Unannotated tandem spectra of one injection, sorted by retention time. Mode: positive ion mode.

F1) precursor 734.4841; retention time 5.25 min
74.0971;999|75.1003;29|147.1856;126|183.1625;511|184.1664;26|185.1594;507|292.2286;20|294.2253;44|403.2920;26|405.2899;21

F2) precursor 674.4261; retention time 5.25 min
74.0971;999|80.9484;31|147.1858;123|183.1624;832|185.1598;170|222.1624;24|292.2272;31|302.0401;28|404.3066;24|606.4251;38

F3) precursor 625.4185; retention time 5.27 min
57.0705;18|59.0500;15|74.0971;999|75.1004;31|147.1858;90|183.1625;251|184.1651;15|185.1595;351|186.1628;15|218.0481;66

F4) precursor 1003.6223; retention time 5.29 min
74.0971;671|147.1856;147|183.1626;999|185.1593;293|292.2257;51|294.2220;43|303.3364;81|401.2948;237|403.2892;239|405.2903;55

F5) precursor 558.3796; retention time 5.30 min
57.0706;120|71.0860;13|74.0971;999|85.0652;15|89.0602;47|90.0633;11|105.0702;16|133.1013;115|149.0960;20|171.1014;17

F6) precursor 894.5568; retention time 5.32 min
74.0971;871|147.1856;179|183.1624;999|184.1661;30|185.1594;348|292.2281;70|294.2245;48|401.2946;171|403.2912;241|405.2862;44

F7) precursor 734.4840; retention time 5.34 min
57.0707;14|59.0499;28|74.0971;999|75.1002;24|147.1858;125|183.1625;471|184.1660;34|185.1594;450|294.2254;36|403.2924;19

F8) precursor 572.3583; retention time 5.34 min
57.0706;91|59.0499;46|74.0971;999|95.0496;40|96.0789;30|111.0807;21|132.0553;176|134.0522;113|147.0806;52|169.0857;22

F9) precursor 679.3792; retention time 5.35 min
74.0971;577|96.0790;94|132.0553;999|134.0523;185|183.1624;206|205.1444;176|241.1210;134|243.1179;64|350.1864;75|352.1848;85

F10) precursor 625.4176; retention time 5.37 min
57.0708;13|74.0971;999|75.1004;29|101.0602;68|147.1858;65|183.1624;242|184.1656;16|185.1594;296|221.0688;21|507.2745;46

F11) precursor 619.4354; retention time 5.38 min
74.0971;301|147.1857;27|154.8522;9|183.1624;177|437.2353;11|619.4390;999

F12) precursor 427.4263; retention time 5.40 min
51.0783;35|57.0706;110|57.8990;39|74.0971;999|142.9394;42|192.8445;39|290.1806;43|358.4362;41

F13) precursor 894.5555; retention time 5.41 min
74.0971;885|147.1856;182|183.1624;999|184.1653;27|185.1593;340|292.2280;61|294.2246;53|401.2939;161|403.2912;225|405.2859;45

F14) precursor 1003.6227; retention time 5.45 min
74.0971;819|147.1858;155|183.1624;999|184.1652;29|185.1593;331|292.2282;54|294.2238;38|401.2933;242|403.2910;334|405.2849;38

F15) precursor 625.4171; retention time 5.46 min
57.0707;16|59.0500;24|74.0971;999|75.1004;33|147.1857;89|183.1625;253|184.1665;19|185.1594;358|218.9988;17|241.1600;19

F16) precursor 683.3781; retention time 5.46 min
74.0971;999|96.0788;113|132.0553;987|134.0524;904|183.1623;146|185.1596;159|205.1444;119|207.1408;111|243.1185;189|507.2709;115

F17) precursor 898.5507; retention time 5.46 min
74.0971;999|132.0550;47|147.1859;172|183.1625;816|184.1662;50|185.1595;722|294.2258;100|403.2916;215|405.2894;228|407.2903;49

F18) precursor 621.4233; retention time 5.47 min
57.0707;14|74.0971;999|147.1857;94|183.1624;507|185.1594;124

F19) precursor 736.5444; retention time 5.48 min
57.0706;92|74.0971;999|147.1858;48|183.1624;129|185.1594;245|383.1407;24|439.2048;35|495.2668;60|551.3289;30|607.3900;19

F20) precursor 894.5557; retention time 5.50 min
74.0971;903|147.1858;177|183.1624;999|184.1652;24|185.1594;326|292.2284;77|294.2254;50|401.2943;137|403.2913;204|405.2890;41

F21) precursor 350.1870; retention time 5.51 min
57.0707;24|74.0971;999|96.0788;200|103.8744;11|132.0552;696|303.3242;13

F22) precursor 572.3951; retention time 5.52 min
57.0706;52|74.0971;999|96.0789;113|132.0552;715|133.1014;49|134.0523;450|183.1618;86|185.1597;47|205.1448;50|243.1174;54

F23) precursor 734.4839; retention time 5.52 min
74.0971;999|75.1004;29|147.1856;131|183.1624;519|184.1659;36|185.1593;480|186.1627;17|294.2250;37|403.2904;22|405.2887;15

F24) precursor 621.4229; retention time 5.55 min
57.0707;13|74.0971;999|147.1857;90|183.1625;461|185.1595;110

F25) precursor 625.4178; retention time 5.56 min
57.0706;15|74.0971;999|75.1004;35|147.1857;93|183.1624;257|184.1653;17|185.1594;386|186.1621;12

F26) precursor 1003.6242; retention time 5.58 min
74.0971;601|147.1858;140|183.1624;999|184.1659;26|185.1594;294|292.2298;75|294.2256;53|401.2935;263|403.2914;287|405.2883;48

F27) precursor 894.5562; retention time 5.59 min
74.0971;787|147.1858;154|183.1625;999|185.1596;333|292.2296;67|294.2242;65|303.3210;30|401.2936;122|403.2918;226|405.2873;58

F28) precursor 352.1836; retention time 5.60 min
74.0971;999|92.0140;21|96.0789;145|132.0552;352|134.0521;217|303.3372;43

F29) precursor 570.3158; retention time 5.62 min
74.0971;790|89.0603;87|96.0788;140|132.0552;999|133.0859;42|134.0523;232|183.1622;102|205.1447;91|207.1417;30|241.1210;50

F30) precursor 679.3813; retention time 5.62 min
74.0970;563|96.0788;88|132.0552;999|134.0522;197|183.1624;181|205.1443;142|241.1209;123|243.1180;65|350.1863;72|352.1835;67

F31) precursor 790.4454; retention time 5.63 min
59.0499;96|74.0971;641|132.0551;999|134.0521;377|183.1619;234|205.1449;124|241.1208;86|243.1183;107|350.1882;170|352.1838;280

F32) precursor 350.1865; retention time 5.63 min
57.0705;19|74.0971;999|96.0788;184|132.0552;679|303.3259;25

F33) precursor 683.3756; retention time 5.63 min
74.0971;999|96.0789;142|132.0552;954|134.0523;977|183.1623;180|185.1595;188|205.1444;151|207.1415;158|243.1186;194|352.1842;113

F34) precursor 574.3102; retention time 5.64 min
74.0971;999|96.0788;135|132.0553;585|134.0523;895|183.1625;63|185.1590;88|205.1434;75|207.1409;77|217.2551;205|303.3148;58

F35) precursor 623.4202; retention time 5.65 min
57.0706;14|74.0971;999|75.1003;18|147.1857;96|183.1624;374|184.1661;11|185.1594;242

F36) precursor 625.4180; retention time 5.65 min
57.0706;16|74.0971;999|75.1003;31|147.1856;99|183.1624;261|184.1663;17|185.1593;369|186.1615;10|303.3111;13|303.3517;10

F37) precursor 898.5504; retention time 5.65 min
74.0971;999|132.0552;64|147.1855;141|183.1625;791|185.1592;737|294.2251;98|303.3355;82|403.2924;214|405.2897;201|407.2857;52

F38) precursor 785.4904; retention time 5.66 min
74.0971;999|147.1859;159|183.1622;643|185.1598;259|217.2251;117|217.2521;182|292.2296;43|294.2248;39|303.3378;66|403.2925;59

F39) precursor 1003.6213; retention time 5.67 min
74.0971;626|147.1854;136|183.1624;999|185.1592;234|292.2265;65|294.2251;48|303.3314;65|401.2932;294|403.2911;378|405.2894;69

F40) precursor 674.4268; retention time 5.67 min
59.0498;141|74.0971;999|125.0320;43|147.1854;77|183.1625;774|185.1589;153|218.2180;97|218.2442;143|303.3235;79|509.2894;44

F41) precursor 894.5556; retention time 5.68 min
74.0971;880|147.1856;154|183.1624;999|184.1666;34|185.1593;349|292.2285;70|294.2254;47|401.2951;145|403.2904;211|405.2872;38

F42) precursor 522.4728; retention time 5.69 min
57.0707;125|59.0688;53|74.0971;999|79.0152;59|221.0109;126|369.2961;109

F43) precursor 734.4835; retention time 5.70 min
57.0707;15|74.0971;999|75.1004;33|147.1857;128|183.1624;539|184.1663;33|185.1594;461|294.2252;37|403.2924;20|405.2876;17

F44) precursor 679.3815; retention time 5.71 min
59.0499;162|74.0971;653|96.0788;89|132.0553;999|134.0523;169|183.1626;220|205.1446;134|241.1210;129|350.1883;72|352.1831;74

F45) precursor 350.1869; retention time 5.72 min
62.9463;14|74.0971;999|96.0789;185|120.0724;15|132.0552;724|303.3302;41

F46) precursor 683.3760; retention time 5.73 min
74.0970;996|96.0792;164|132.0553;999|134.0522;865|183.1618;178|185.1596;185|205.1442;139|217.2567;532|243.1178;184|354.1810;133

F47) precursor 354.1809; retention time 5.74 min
55.0224;52|74.0971;999|96.0788;176|97.0314;51|128.9620;52|132.0550;163|134.0521;371|171.1791;63|259.2704;52

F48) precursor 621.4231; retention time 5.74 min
57.0707;14|74.0971;999|75.1006;11|147.1858;101|183.1625;549|185.1594;134|217.2590;12

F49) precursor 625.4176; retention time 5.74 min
57.0705;17|74.0971;999|75.1004;33|147.1858;88|183.1624;259|184.1653;14|185.1593;353|186.1628;13

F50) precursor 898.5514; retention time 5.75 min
74.0971;999|132.0561;48|147.1855;203|183.1628;797|184.1646;67|185.1593;674|294.2242;59|352.1813;69|403.2896;220|405.2866;292

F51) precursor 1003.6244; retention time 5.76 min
74.0971;610|147.1852;163|183.1624;999|185.1594;291|220.1457;193|316.1215;57|401.2941;283|403.2936;305|405.2852;90|505.6109;50

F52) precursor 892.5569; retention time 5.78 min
74.0971;734|134.8789;31|147.1858;151|183.1624;999|185.1592;127|294.2245;37|401.2922;239|403.2897;138|605.3392;31|843.4144;33

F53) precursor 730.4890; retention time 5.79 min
57.0706;13|59.0498;19|74.0971;999|147.1856;130|183.1624;900|185.1594;173|292.2282;44|294.2258;20|401.2945;25|403.2911;23

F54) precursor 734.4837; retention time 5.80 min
74.0971;999|75.1004;19|147.1858;129|183.1625;538|184.1666;35|185.1594;517|186.1625;19|294.2256;38|403.2934;23|405.2885;23

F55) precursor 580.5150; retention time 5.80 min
57.0706;114|74.0971;999|303.3119;22|303.3444;32

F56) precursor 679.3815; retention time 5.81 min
59.0498;105|74.0971;611|101.0601;248|132.0552;999|134.0523;220|183.1623;242|205.1442;161|217.9125;121|241.1214;162|352.1842;109

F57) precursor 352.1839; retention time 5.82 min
57.0706;22|74.0971;999|96.0789;163|102.0603;17|124.9166;14|132.0552;464|134.0524;210|198.1749;19|212.9957;17

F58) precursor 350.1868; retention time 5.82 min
74.0971;999|89.0660;17|96.0789;155|132.0553;671|246.7746;21

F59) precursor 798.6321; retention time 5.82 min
57.0706;106|59.0499;116|74.0971;999|160.1308;38|311.2934;77|402.9938;40|517.2899;43

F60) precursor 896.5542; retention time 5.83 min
74.0971;988|147.1856;174|183.1624;999|184.1663;34|185.1595;521|292.2279;48|294.2250;81|401.2945;84|403.2911;239|405.2881;148

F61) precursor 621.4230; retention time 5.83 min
57.0706;11|74.0971;999|147.1857;98|183.1624;512|185.1593;129|217.2648;13

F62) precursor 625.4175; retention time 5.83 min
57.0704;16|74.0971;999|75.1003;37|147.1856;78|183.1624;239|184.1654;20|185.1593;343|186.1629;12

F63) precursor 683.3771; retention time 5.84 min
74.0971;818|96.0790;136|132.0554;999|134.0523;896|183.1624;169|185.1599;199|205.1432;169|207.1416;114|243.1178;164|352.1837;103

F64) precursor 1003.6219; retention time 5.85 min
74.0971;616|100.9401;40|147.1857;184|183.1626;999|185.1595;263|292.2267;78|303.3287;73|401.2950;259|403.2906;282|405.2881;54

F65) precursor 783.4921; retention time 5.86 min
59.0497;76|74.0971;980|147.1854;132|183.1626;999|185.1588;159|292.2271;77|303.3151;93|303.3533;88|401.2917;73|403.2882;119

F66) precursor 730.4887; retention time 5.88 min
59.0499;17|74.0971;999|101.0603;19|147.1857;124|183.1624;833|185.1594;176|292.2282;38|294.2248;19|401.2920;18|403.2910;22

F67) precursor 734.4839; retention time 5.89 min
57.0707;15|74.0971;999|75.1002;31|147.1857;136|183.1624;488|184.1654;30|185.1594;471|294.2262;38|403.2955;19|405.2887;13

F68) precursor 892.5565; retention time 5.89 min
74.0971;733|101.0599;72|147.1857;161|183.1626;999|185.1595;117|292.2279;72|294.2248;33|303.3385;37|401.2939;204|403.2913;123

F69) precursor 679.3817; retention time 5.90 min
74.0971;531|96.0787;77|132.0552;999|134.0523;225|183.1628;220|205.1447;161|241.1208;135|243.1183;96|350.1874;69|352.1826;86

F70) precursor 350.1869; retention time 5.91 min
57.0707;24|64.0162;19|71.9285;19|72.8905;19|74.0971;999|96.0789;159|132.0552;699|211.0535;19

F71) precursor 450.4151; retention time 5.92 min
57.0706;151|74.0971;999|93.9668;52|303.3355;110

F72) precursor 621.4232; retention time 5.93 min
57.0707;11|74.0971;999|147.1857;95|183.1624;531|185.1594;127|217.2547;13

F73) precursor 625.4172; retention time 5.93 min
59.0499;83|74.0971;999|75.1004;35|147.1858;88|183.1625;239|184.1658;22|185.1593;335|186.1620;20|219.1701;20|219.1948;22

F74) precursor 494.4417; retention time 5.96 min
57.0706;85|74.0971;999|90.9696;49|119.9093;53|217.2536;447|303.3300;102

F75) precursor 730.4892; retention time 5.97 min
74.0971;999|147.1857;128|183.1624;893|184.1655;14|185.1593;188|220.2466;10|292.2281;46|294.2253;21|401.2953;22|403.2916;20

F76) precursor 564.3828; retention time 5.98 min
57.0708;111|70.9455;44|74.0971;999|87.0987;42|130.1334;42|149.8549;42|183.8310;41|468.8376;42

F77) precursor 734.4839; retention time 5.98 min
74.0971;999|75.1005;22|147.1857;117|183.1624;527|184.1661;34|185.1593;516|294.2262;37|303.3259;20|403.2923;20|405.2880;21

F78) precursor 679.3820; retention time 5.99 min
74.0971;624|96.0792;111|132.0553;999|134.0524;220|183.1624;179|205.1446;139|220.1326;75|241.1203;122|350.1851;74|352.1843;79

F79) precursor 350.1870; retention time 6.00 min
57.0704;25|74.0971;999|96.0791;155|132.0553;653|303.3323;57

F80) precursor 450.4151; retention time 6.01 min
57.0705;67|74.0971;999|80.9482;138|129.9877;113|156.8370;48|214.8002;45|233.8770;56|303.3175;110|303.3500;56|326.0966;55

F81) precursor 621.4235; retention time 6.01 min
57.0707;16|59.0499;12|74.0971;999|147.1857;89|183.1625;513|185.1593;120|217.2704;33

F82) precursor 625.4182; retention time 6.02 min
74.0971;999|75.1004;22|129.9883;25|147.1858;84|183.1625;247|184.1666;28|185.1594;397|219.2496;59|219.2756;37|303.3210;28

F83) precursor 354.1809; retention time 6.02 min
60.9733;40|74.0971;999|82.9459;43|86.0520;44|96.0789;105|132.0552;175|134.0525;366|303.3258;78

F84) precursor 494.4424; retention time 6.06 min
57.0705;100|74.0971;999|206.9291;44|303.3239;92

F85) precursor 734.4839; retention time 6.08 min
74.0971;999|147.1857;129|183.1626;545|184.1659;37|185.1594;493|294.2275;62|303.3303;57|403.2929;38

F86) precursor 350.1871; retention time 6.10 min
54.0034;32|74.0971;999|96.0789;167|110.1172;37|112.0762;52|132.0552;598|191.0864;42|221.2515;36|223.9478;38|303.3416;78

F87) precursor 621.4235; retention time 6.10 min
57.0707;18|67.0527;11|74.0971;999|147.1855;99|183.1625;548|185.1594;137|207.8994;12|217.2523;44|303.3235;24|621.4208;19

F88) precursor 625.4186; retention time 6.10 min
74.0971;999|80.9483;82|90.9771;67|129.9877;75|147.1854;72|183.1619;286|185.1599;345|217.7475;313|303.3127;66|303.3460;56

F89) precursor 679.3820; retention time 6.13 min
59.0498;142|74.0971;613|96.0787;112|132.0553;999|134.0525;291|183.1625;243|185.1590;74|205.1446;107|241.1218;111|243.1209;76

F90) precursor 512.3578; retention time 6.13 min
57.0705;44|74.0971;999|80.9481;47|89.0600;233|133.0857;127|147.1853;106|170.1863;40|183.1626;247|185.1590;51|303.3354;73

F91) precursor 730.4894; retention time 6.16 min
57.0708;13|74.0971;993|80.9483;24|147.1858;130|183.1625;999|185.1595;195|220.2402;40|292.2275;51|294.2254;26|403.2910;36

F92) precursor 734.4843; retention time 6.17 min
74.0971;999|144.0575;33|147.1857;150|183.1625;430|185.1593;538|294.2262;40|303.3238;55|351.6960;36|382.4004;35|678.3900;42

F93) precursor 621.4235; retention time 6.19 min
52.9147;12|74.0971;999|147.1859;88|183.1624;466|185.1594;109|247.1888;14|303.3307;19|417.1047;17|621.4218;18

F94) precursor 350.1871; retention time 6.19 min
54.9239;23|57.0705;33|74.0971;999|96.0790;180|132.0553;710|303.3248;66

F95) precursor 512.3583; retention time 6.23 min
74.0971;999|89.0603;457|133.0857;178|172.1920;66|177.1123;65|183.1618;201|185.1597;109|403.1839;70|454.9334;64

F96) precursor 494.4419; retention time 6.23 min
53.9082;40|57.0706;115|74.0971;999|78.0331;45|213.8496;44|303.3251;79|316.1179;39

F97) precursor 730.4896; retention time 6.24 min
57.0343;26|74.0971;999|80.9483;48|147.1865;119|183.1624;785|185.1599;126|216.9232;40|220.2333;81|292.2282;30|303.3294;27

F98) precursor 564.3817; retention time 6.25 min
57.0706;105|74.0971;999|295.0204;28|303.3230;39

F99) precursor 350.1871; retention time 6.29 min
57.0704;37|74.0971;999|96.0793;146|132.0554;754|221.0206;106

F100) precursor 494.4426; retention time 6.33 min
57.0707;105|74.0971;999|108.1348;46|134.1659;44|303.3251;149|439.6880;47

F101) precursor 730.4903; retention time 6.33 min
59.0498;116|74.0971;999|80.9482;58|147.1852;140|158.1401;57|158.9628;63|183.1625;847|185.1594;140|222.1286;73|222.1497;65

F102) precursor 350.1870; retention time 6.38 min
74.0970;999|96.0786;153|132.0552;680|218.1002;96|218.1271;124|303.3102;38

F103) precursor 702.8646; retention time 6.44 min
69.0503;46|74.0971;55|80.9482;56|89.0601;71|90.9771;807|129.9880;96|158.9643;739|226.9268;74|226.9513;999|303.3351;137

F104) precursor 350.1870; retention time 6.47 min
74.0970;999|96.0786;181|132.0553;690|218.0765;266|247.2929;44|301.9175;44|303.3406;49

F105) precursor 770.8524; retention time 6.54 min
74.0971;56|90.9772;603|158.9644;568|179.8808;43|226.9516;999|303.3289;100|362.9252;81|411.3441;51|674.3223;50

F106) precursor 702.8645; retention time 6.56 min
59.0499;85|89.0601;56|90.9772;782|129.9874;88|158.9642;648|218.0840;217|226.9517;999|303.3144;47|367.0855;35|455.2517;42

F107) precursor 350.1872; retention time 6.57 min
74.0971;999|96.0790;130|132.0552;565|303.3051;77|303.3481;158

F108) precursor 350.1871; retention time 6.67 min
54.9362;64|67.0336;55|74.0971;999|95.8599;57|96.0788;143|132.0553;643

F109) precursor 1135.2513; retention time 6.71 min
90.9773;45|91.0580;53|217.8814;127|217.9078;191|226.9501;61|232.0086;46|303.3366;62|330.2481;54|970.3221;47|1135.2531;999

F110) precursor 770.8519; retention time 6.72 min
90.9772;601|129.9876;84|158.9642;602|217.2505;149|217.2767;116|226.9515;999|226.9767;50|294.9377;54|303.3195;60|362.9254;77

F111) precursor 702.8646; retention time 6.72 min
59.0497;27|89.0602;44|90.9772;753|129.9876;50|158.9642;677|226.9515;999|294.9390;33|303.3112;26|303.3426;31|362.9257;47

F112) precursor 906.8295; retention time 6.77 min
63.8974;46|74.0971;70|90.9772;393|129.9876;68|158.9641;435|226.9518;999|226.9914;50|303.3533;56|362.9262;205|825.5624;47

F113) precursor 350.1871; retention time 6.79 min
74.0972;999|96.0785;142|132.0553;577|198.8343;75|210.2304;57|223.9412;101

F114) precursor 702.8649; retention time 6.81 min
89.0604;45|90.9772;727|129.9872;57|158.9643;664|226.9518;999|294.9388;30|303.3280;56|310.1328;22|362.9258;44|436.3038;22

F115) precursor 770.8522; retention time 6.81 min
59.0497;31|74.0970;32|80.9487;24|90.9772;557|158.9641;493|172.0646;22|220.1919;71|226.9517;999|294.9380;39|362.9227;124

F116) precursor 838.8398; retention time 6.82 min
74.0970;178|90.9772;548|129.9879;61|158.9642;606|226.9519;999|273.7445;41|282.7760;37|294.9409;49|362.9268;209|430.9133;49

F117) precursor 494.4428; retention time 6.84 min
57.0707;113|74.0971;999|117.8485;46|194.0804;55

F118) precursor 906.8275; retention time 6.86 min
74.0971;45|90.9771;506|158.9642;461|217.2343;317|226.9517;999|294.9395;60|303.3192;73|303.3527;39|362.9249;194|430.9124;53

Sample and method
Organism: Bacillus subtilis
Treatment: asulam
Data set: ChemProp2-Xenobiotic Metabolism
Accession: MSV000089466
